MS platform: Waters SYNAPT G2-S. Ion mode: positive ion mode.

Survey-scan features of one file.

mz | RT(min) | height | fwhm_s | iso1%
183.126 | 2.02 | 3.0e2 | 2 | -
280.106 | 2.02 | 3.8e2 | 2 | -
768.079 | 2.02 | 3.1e2 | 1 | -
150.127 | 2.07 | 3.0e2 | 1 | -
140.017 | 2.08 | 2.9e2 | 1 | -
83.013 | 2.09 | 3.2e2 | 3 | -
157.057 | 2.09 | 2.3e2 | 1 | -
83.013 | 2.12 | 3.1e2 | 2 | -
140.017 | 2.15 | 2.7e2 | 3 | -
384.555 | 2.15 | 3.0e2 | 2 | -
83.013 | 2.16 | 3.9e2 | 3 | -
384.562 | 2.16 | 4.8e2 | 1 | -
403.533 | 2.16 | 2.4e2 | 3 | -
149.037 | 2.16 | 2.3e2 | 1 | -
128.968 | 2.18 | 2.9e2 | 1 | -
507.987 | 2.19 | 2.6e2 | 1 | -
149.039 | 2.19 | 2.9e2 | 2 | -
768.075 | 2.20 | 3.0e2 | 10 | 36
140.016 | 2.21 | 3.4e2 | 1 | -
384.558 | 2.21 | 2.7e2 | 3 | -
150.127 | 2.22 | 2.6e2 | 2 | -
111.107 | 2.22 | 2.6e2 | 2 | -
128.970 | 2.24 | 3.2e2 | 1 | -
428.025 | 2.24 | 2.8e2 | 2 | -
183.126 | 2.29 | 2.5e2 | 5 | -
768.086 | 2.30 | 3.0e2 | 1 | -
83.013 | 2.32 | 3.7e2 | 4 | -
428.034 | 2.33 | 3.5e2 | 3 | -
140.017 | 2.33 | 3.0e2 | 3 | -
150.128 | 2.37 | 2.6e2 | 3 | -
384.563 | 2.38 | 2.2e2 | 1 | -
140.017 | 2.39 | 2.5e2 | 2 | -
194.129 | 2.39 | 5.2e2 | 1 | -
194.131 | 2.41 | 4.7e2 | 1 | -
83.014 | 2.42 | 3.6e2 | 1 | -
428.030 | 2.43 | 3.8e2 | 2 | -
150.125 | 2.44 | 2.8e2 | 1 | -
214.966 | 2.44 | 2.7e2 | 1 | -
128.969 | 2.44 | 3.4e2 | 1 | -
150.128 | 2.47 | 2.7e2 | 2 | -
428.031 | 2.49 | 2.9e2 | 4 | -
140.017 | 2.49 | 3.1e2 | 1 | -
111.108 | 2.50 | 2.7e2 | 1 | -
128.969 | 2.52 | 3.1e2 | 4 | -
183.125 | 2.53 | 3.0e2 | 1 | -
83.014 | 2.54 | 3.2e2 | 5 | -
140.016 | 2.58 | 2.8e2 | 3 | -
214.965 | 2.59 | 2.7e2 | 1 | -
428.030 | 2.60 | 2.7e2 | 2 | -
183.125 | 2.61 | 2.5e2 | 1 | -
149.037 | 2.61 | 2.4e2 | 1 | -
183.126 | 2.62 | 2.6e2 | 2 | -
197.142 | 2.63 | 2.4e2 | 3 | -
136.077 | 2.64 | 3.1e2 | 2 | -
111.107 | 2.64 | 2.6e2 | 1 | -
194.130 | 2.65 | 4.8e2 | 2 | -
83.014 | 2.69 | 3.2e2 | 1 | -
428.029 | 2.71 | 2.3e2 | 2 | -
140.016 | 2.71 | 4.0e2 | 2 | -
111.109 | 2.72 | 3.1e2 | 1 | -
128.969 | 2.73 | 3.3e2 | 1 | -
150.127 | 2.73 | 2.9e2 | 2 | -
256.972 | 2.75 | 4.9e2 | 3 | -
99.994 | 2.75 | 2.2e2 | 2 | -
183.125 | 2.75 | 2.4e2 | 3 | -
149.038 | 2.78 | 3.6e2 | 3 | -
256.969 | 2.78 | 2.5e2 | 3 | -
140.017 | 2.85 | 3.3e2 | 1 | -
150.127 | 2.85 | 2.2e2 | 1 | -
183.126 | 2.86 | 2.6e2 | 2 | -
83.013 | 2.87 | 4.2e2 | 2 | -
111.108 | 2.87 | 2.3e2 | 1 | -
136.077 | 2.87 | 2.6e2 | 1 | -
214.966 | 2.88 | 3.1e2 | 2 | -
128.969 | 2.88 | 2.4e2 | 2 | -
183.126 | 2.89 | 2.6e2 | 1 | -
256.972 | 2.90 | 5.0e2 | 1 | -
256.975 | 2.90 | 4.0e2 | 1 | -
140.017 | 2.92 | 3.3e2 | 2 | -
150.127 | 2.93 | 3.3e2 | 1 | -
214.964 | 2.93 | 2.4e2 | 1 | -
428.029 | 2.93 | 2.4e2 | 1 | -
128.969 | 2.94 | 3.2e2 | 1 | -
194.131 | 2.96 | 4.3e2 | 8 | -
140.017 | 2.97 | 3.5e2 | 2 | -
172.958 | 3.00 | 2.6e2 | 1 | -
219.068 | 3.02 | 2.4e2 | 1 | -
280.100 | 3.02 | 4.0e2 | 1 | -
428.031 | 3.03 | 2.8e2 | 1 | -
183.126 | 3.03 | 2.5e2 | 5 | -
150.127 | 3.04 | 2.7e2 | 4 | -
140.015 | 3.05 | 3.0e2 | 1 | -
128.969 | 3.05 | 2.4e2 | 1 | -
140.017 | 3.07 | 2.7e2 | 5 | -
256.973 | 3.08 | 4.7e2 | 4 | -
128.969 | 3.09 | 2.3e2 | 2 | -
83.013 | 3.11 | 3.9e2 | 2 | -
256.976 | 3.12 | 3.7e2 | 1 | -
124.040 | 3.12 | 4.2e2 | 5 | -
280.103 | 3.12 | 5.4e2 | 8 | -
214.965 | 3.13 | 4.0e2 | 1 | -
240.997 | 3.16 | 2.5e2 | 4 | -
140.017 | 3.17 | 2.7e2 | 5 | -
359.102 | 3.23 | 3.6e2 | 2 | -
150.127 | 3.23 | 2.7e2 | 5 | -
140.017 | 3.26 | 3.1e2 | 1 | -
83.014 | 3.26 | 2.7e2 | 1 | -
256.973 | 3.27 | 4.8e2 | 1 | -
149.038 | 3.27 | 2.4e2 | 4 | -
170.143 | 3.27 | 2.3e2 | 3 | -
83.014 | 3.32 | 3.5e2 | 1 | -
140.017 | 3.33 | 2.7e2 | 1 | -
149.038 | 3.35 | 2.9e2 | 1 | -
128.969 | 3.35 | 2.8e2 | 1 | -
428.029 | 3.36 | 3.5e2 | 2 | -
83.014 | 3.37 | 4.3e2 | 2 | -
194.130 | 3.37 | 4.9e2 | 3 | -
136.076 | 3.43 | 2.3e2 | 3 | -
111.108 | 3.45 | 2.3e2 | 1 | -
256.972 | 3.46 | 5.4e2 | 6 | -
150.126 | 3.47 | 3.1e2 | 2 | -
183.128 | 3.49 | 2.9e2 | 1 | -
128.968 | 3.51 | 2.3e2 | 3 | -
280.100 | 3.52 | 3.8e2 | 1 | -
214.965 | 3.52 | 2.2e2 | 4 | -
172.956 | 3.54 | 2.5e2 | 2 | -
194.131 | 3.56 | 4.1e2 | 1 | -
183.127 | 3.56 | 3.5e2 | 4 | -
280.099 | 3.57 | 2.8e2 | 2 | -
280.107 | 3.57 | 2.4e2 | 1 | -
140.017 | 3.58 | 3.6e2 | 4 | -
83.013 | 3.59 | 4.2e2 | 3 | -
83.014 | 3.63 | 2.7e2 | 2 | -
183.126 | 3.65 | 2.9e2 | 2 | -
128.969 | 3.68 | 2.6e2 | 1 | -
157.056 | 3.69 | 2.5e2 | 1 | -
136.077 | 3.69 | 2.2e2 | 4 | -
125.040 | 3.70 | 2.5e2 | 1 | -
214.964 | 3.72 | 3.3e2 | 1 | -
140.017 | 3.75 | 3.7e2 | 1 | -
183.125 | 3.75 | 2.4e2 | 1 | -
194.129 | 3.76 | 5.2e2 | 7 | -
111.107 | 3.77 | 2.4e2 | 2 | -
150.127 | 3.78 | 3.1e2 | 1 | -
83.014 | 3.79 | 3.8e2 | 1 | -
428.031 | 3.80 | 3.3e2 | 3 | -
170.142 | 3.84 | 2.2e2 | 1 | -
140.017 | 3.84 | 2.8e2 | 2 | -
150.127 | 3.86 | 3.3e2 | 2 | -
111.107 | 3.86 | 2.6e2 | 1 | -
428.025 | 3.87 | 2.3e2 | 1 | -
428.032 | 3.92 | 3.0e2 | 2 | -
194.131 | 3.94 | 5.4e2 | 1 | -
214.963 | 3.96 | 3.0e2 | 1 | -
136.076 | 3.96 | 2.6e2 | 1 | -
149.038 | 3.96 | 2.4e2 | 1 | -
150.127 | 3.96 | 2.9e2 | 1 | -
111.107 | 3.96 | 3.0e2 | 2 | -
240.997 | 3.96 | 2.5e2 | 1 | -
136.077 | 3.98 | 3.1e2 | 1 | -
140.018 | 4.01 | 3.6e2 | 3 | -
183.126 | 4.01 | 2.5e2 | 5 | -
172.957 | 4.05 | 2.2e2 | 7 | -
149.038 | 4.05 | 3.2e2 | 3 | -
111.107 | 4.06 | 3.7e2 | 3 | -
83.013 | 4.06 | 3.0e2 | 1 | -
428.030 | 4.08 | 2.6e2 | 2 | -
150.127 | 4.08 | 2.9e2 | 1 | -
170.141 | 4.09 | 2.7e2 | 2 | -
83.014 | 4.10 | 5.0e2 | 1 | -
140.017 | 4.10 | 3.3e2 | 2 | -
194.130 | 4.12 | 5.5e2 | 1 | -
214.965 | 4.13 | 2.8e2 | 3 | -
149.037 | 4.13 | 2.4e2 | 1 | -
140.017 | 4.14 | 5.5e2 | 1 | -
428.030 | 4.14 | 2.4e2 | 1 | -
111.107 | 4.18 | 3.4e2 | 1 | -
83.014 | 4.18 | 3.0e2 | 2 | -
428.032 | 4.18 | 2.6e2 | 2 | -
767.069 | 4.19 | 2.4e2 | 7 | 77
428.027 | 4.19 | 2.6e2 | 1 | -
83.013 | 4.21 | 2.9e2 | 1 | -
280.105 | 4.27 | 5.2e2 | 1 | -
136.076 | 4.27 | 3.4e2 | 3 | -
111.107 | 4.27 | 3.0e2 | 2 | -
428.031 | 4.27 | 2.8e2 | 4 | -
240.996 | 4.27 | 2.5e2 | 1 | -
158.027 | 4.28 | 2.6e2 | 1 | -
149.038 | 4.29 | 2.4e2 | 2 | -
767.079 | 4.31 | 3.1e2 | 3 | -
140.017 | 4.32 | 3.3e2 | 4 | -
183.126 | 4.34 | 3.1e2 | 1 | -
128.969 | 4.34 | 3.1e2 | 1 | -
214.965 | 4.35 | 2.7e2 | 2 | -
170.143 | 4.35 | 2.9e2 | 2 | -
256.974 | 4.36 | 5.0e2 | 1 | -
136.076 | 4.36 | 2.7e2 | 3 | -
214.967 | 4.36 | 3.9e2 | 1 | -
111.107 | 4.36 | 2.9e2 | 1 | -
280.103 | 4.37 | 5.2e2 | 12 | -
